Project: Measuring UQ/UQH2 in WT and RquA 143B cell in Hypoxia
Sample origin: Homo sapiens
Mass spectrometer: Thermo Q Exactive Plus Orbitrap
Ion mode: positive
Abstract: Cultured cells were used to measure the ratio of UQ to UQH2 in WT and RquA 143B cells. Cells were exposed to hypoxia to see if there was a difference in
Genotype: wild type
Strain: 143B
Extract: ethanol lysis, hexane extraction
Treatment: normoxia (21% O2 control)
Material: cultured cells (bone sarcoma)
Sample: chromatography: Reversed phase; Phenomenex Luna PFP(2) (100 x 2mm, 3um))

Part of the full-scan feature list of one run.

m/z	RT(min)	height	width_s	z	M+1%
731.481	4.77	8.4e4	5	-	-
674.623	4.77	7.9e4	6	-	-
704.644	4.77	4.8e4	2	-	-
834.232	4.77	4.9e4	2	-	-
764.507	4.78	1.5e5	1	-	-
874.795	4.78	6.5e4	4	-	-
606.619	4.78	6.5e4	8	-	-
776.581	4.78	6.4e4	2	-	-
789.887	4.78	5.8e4	3	-	-
825.550	4.78	4.5e4	6	-	-
835.223	4.78	4.3e4	2	1	83
800.611	4.78	5.0e4	2	-	-
684.660	4.78	4.3e4	1	-	-
760.470	4.79	4.5e4	1	-	-
638.633	4.79	7.2e4	4	-	-
663.363	4.79	6.0e4	2	-	-
612.526	4.79	4.5e4	1	1	48
671.619	4.80	5.1e4	2	-	-
645.606	4.80	5.1e4	2	-	-
788.884	4.81	9.5e4	1	-	-
624.621	4.81	9.1e4	5	-	-
683.614	4.81	6.7e4	4	-	-
751.541	4.81	6.1e4	5	-	-
799.527	4.81	5.2e4	2	-	-
661.630	4.81	1.2e5	4	-	-
998.287	4.82	6.6e4	2	1	72
642.621	4.82	1.7e5	3	1	51
682.610	4.82	1.2e5	4	-	-
798.546	4.83	1.1e5	10	-	-
644.606	4.83	8.8e4	2	-	-
806.578	4.83	5.0e4	1	1	52
686.629	4.83	5.3e4	2	1	40
824.543	4.83	7.7e4	3	-	-
799.548	4.83	5.4e4	5	-	-
895.721	4.83	5.0e4	5	-	-
605.609	4.84	1.2e5	2	-	-
646.629	4.84	1.1e5	1	-	-
640.632	4.84	6.8e4	1	-	-
912.708	4.84	4.8e4	4	1	79
917.661	4.84	1.4e5	3	1	56
638.655	4.84	1.4e5	2	1	47
627.621	4.84	8.4e4	6	-	-
819.598	4.85	5.4e4	11	-	-
830.562	4.85	4.3e4	6	-	-
729.539	4.85	6.2e4	3	-	-
849.684	4.86	1.7e5	4	-	-
822.726	4.86	1.6e5	3	-	-
607.559	4.86	1.3e5	3	-	-
865.691	4.86	7.0e4	3	-	-
879.709	4.86	6.8e4	1	-	-
824.564	4.86	6.3e4	2	-	-
725.555	4.86	4.6e4	4	-	-
640.593	4.86	1.4e5	1	-	-
878.689	4.86	1.1e5	5	-	-
791.631	4.86	1.1e5	5	-	-
823.718	4.86	1.0e5	4	-	-
895.708	4.86	8.2e4	2	-	-
851.678	4.86	6.6e4	2	-	-
687.431	4.86	6.3e4	2	-	-
789.902	4.86	5.4e4	9	-	-
872.766	4.86	4.8e4	3	-	-
693.560	4.86	9.2e4	5	-	-
839.631	4.86	6.8e4	5	-	-
738.517	4.86	5.4e4	3	-	-
822.624	4.86	1.8e5	2	-	-
606.539	4.86	1.4e5	3	-	-
755.549	4.86	1.4e5	16	-	-
705.592	4.86	1.3e5	3	-	-
818.593	4.86	9.2e4	14	-	-
798.630	4.86	9.2e4	1	-	-
764.629	4.86	7.0e4	4	-	-
861.690	4.86	4.6e4	3	-	-
704.577	4.86	2.0e5	4	-	-
765.514	4.86	1.3e5	8	-	-
722.611	4.86	1.2e5	5	-	-
848.671	4.86	8.5e4	3	-	-
801.622	4.86	6.9e4	3	-	-
681.499	4.86	6.8e4	3	-	-
921.767	4.86	6.0e4	1	1	80
725.546	4.86	4.7e4	5	-	-
927.737	4.86	4.7e4	4	-	-
661.515	4.87	1.1e5	2	1	43
683.409	4.87	7.3e4	2	-	-
819.609	4.87	6.8e4	2	-	-
711.391	4.87	5.6e4	1	1	58
728.527	4.87	1.3e5	10	-	-
776.588	4.87	1.0e5	4	-	-
833.691	4.87	5.6e4	5	-	-
642.583	4.87	5.5e4	1	-	-
842.599	4.87	4.4e4	14	-	-
647.233	4.87	9.6e4	2	1	49
687.598	4.87	6.3e4	1	-	-
837.609	4.87	1.5e5	4	-	-
757.551	4.87	1.3e5	17	-	-
800.621	4.87	1.2e5	4	-	-
832.669	4.87	7.9e4	1	-	-
690.540	4.87	7.6e4	5	-	-
730.566	4.87	7.5e4	5	-	-
641.585	4.87	7.3e4	2	-	-
832.584	4.87	5.6e4	3	-	-
710.390	4.87	4.4e4	3	-	-
681.418	4.87	1.2e5	2	-	-
824.685	4.87	8.4e4	2	-	-
741.553	4.87	7.5e4	9	-	-
799.645	4.87	4.5e4	3	-	-
861.684	4.87	4.3e4	2	-	-
682.412	4.88	7.3e4	1	-	-
865.702	4.88	6.0e4	1	-	-
620.605	4.88	5.0e4	1	1	56
786.485	4.88	4.7e4	3	1	58
846.637	4.88	4.4e4	1	-	-
822.608	4.88	1.8e5	2	-	-
638.659	4.88	1.4e5	1	-	-
895.715	4.88	6.4e4	1	-	-
824.549	4.88	5.3e4	1	-	-
878.699	4.88	7.6e4	2	-	-
662.645	4.88	5.7e4	3	-	-
619.524	4.88	1.5e5	2	1	43
788.902	4.88	1.1e5	21	-	-
793.584	4.88	1.1e5	6	-	-
806.558	4.88	9.2e4	7	-	-
709.386	4.88	9.1e4	3	-	-
711.397	4.88	7.3e4	2	1	33
639.652	4.88	6.4e4	1	-	-
631.117	4.88	6.4e4	1	-	-
687.446	4.88	5.9e4	4	-	-
777.577	4.88	5.3e4	1	-	-
635.502	4.88	4.9e4	2	-	-
714.528	4.88	4.7e4	4	-	-
673.620	4.89	1.5e5	3	-	-
743.570	4.89	1.3e5	15	-	-
838.624	4.89	1.3e5	5	-	-
798.657	4.89	1.0e5	1	1	25
658.610	4.89	8.8e4	1	1	58
717.563	4.89	5.4e4	3	-	-
726.465	4.89	5.2e4	2	-	-
833.675	4.89	4.7e4	1	-	-
813.637	4.89	1.3e5	1	-	-
631.111	4.89	9.5e4	1	-	-
658.628	4.89	7.4e4	1	-	-
776.578	4.89	7.0e4	1	-	-
670.373	4.89	5.3e4	3	-	-
754.408	4.89	4.3e4	3	-	-
693.686	4.90	6.6e4	4	-	-
726.456	4.90	5.6e4	2	-	-
633.112	4.90	4.8e4	2	-	-
879.705	4.90	4.8e4	1	1	55
697.633	4.90	1.1e5	5	1	37
630.837	4.90	1.1e5	2	1	42
728.544	4.90	9.8e4	3	-	-
648.856	4.90	9.1e4	4	1	49
615.188	4.90	9.1e4	2	-	-
776.589	4.90	7.5e4	1	-	-
895.727	4.90	5.9e4	3	-	-
670.847	4.90	4.5e4	3	-	-
676.648	4.90	4.4e4	2	-	-
917.705	4.90	4.4e4	2	-	-
630.402	4.91	1.0e5	5	1	43
616.610	4.91	1.7e5	1	-	-
705.587	4.91	5.9e4	6	-	-
727.581	4.91	5.2e4	3	-	-
615.176	4.91	4.3e4	1	-	-
892.697	4.91	5.6e4	12	-	-
741.536	4.92	5.7e4	4	-	-
681.491	4.92	7.5e4	2	-	-
788.880	4.92	1.0e5	1	-	-
630.837	4.92	8.2e4	1	-	-
891.694	4.93	9.6e4	9	-	-
627.615	4.93	7.7e4	2	-	-
824.558	4.93	7.4e4	4	1	54
850.674	4.93	5.0e4	2	1	60
799.550	4.93	4.7e4	1	-	-
832.586	4.93	4.3e4	2	-	-
705.582	4.95	5.3e4	2	-	-
791.640	4.95	4.7e4	2	-	-
800.614	4.96	5.0e4	3	-	-
660.568	4.97	9.5e4	4	1	45
654.634	4.97	5.7e4	5	-	-
730.568	4.97	5.0e4	4	1	39
813.619	4.98	7.1e4	2	-	-
616.628	4.98	1.9e5	6	-	-
799.529	4.98	6.2e4	5	-	-
741.544	4.98	5.7e4	7	-	-
825.547	4.98	4.5e4	9	-	-
788.882	4.99	9.8e4	5	1	76
668.661	4.99	8.4e4	7	1	46
865.682	4.99	6.5e4	11	1	46
698.557	4.99	8.1e4	2	1	48
698.560	5.00	7.5e4	2	1	52
730.574	5.00	4.6e4	1	-	-
840.739	5.00	4.4e4	2	-	-
681.484	5.01	8.9e4	16	1	25
798.524	5.01	1.3e5	3	-	-
701.551	5.02	4.5e4	3	-	-
642.665	5.03	6.4e4	9	-	-
798.543	5.04	1.0e5	4	-	-
673.635	5.04	1.6e5	5	-	-
617.606	5.04	5.3e4	3	-	-
870.733	5.05	4.3e4	6	-	-
725.546	5.05	7.5e4	9	-	-
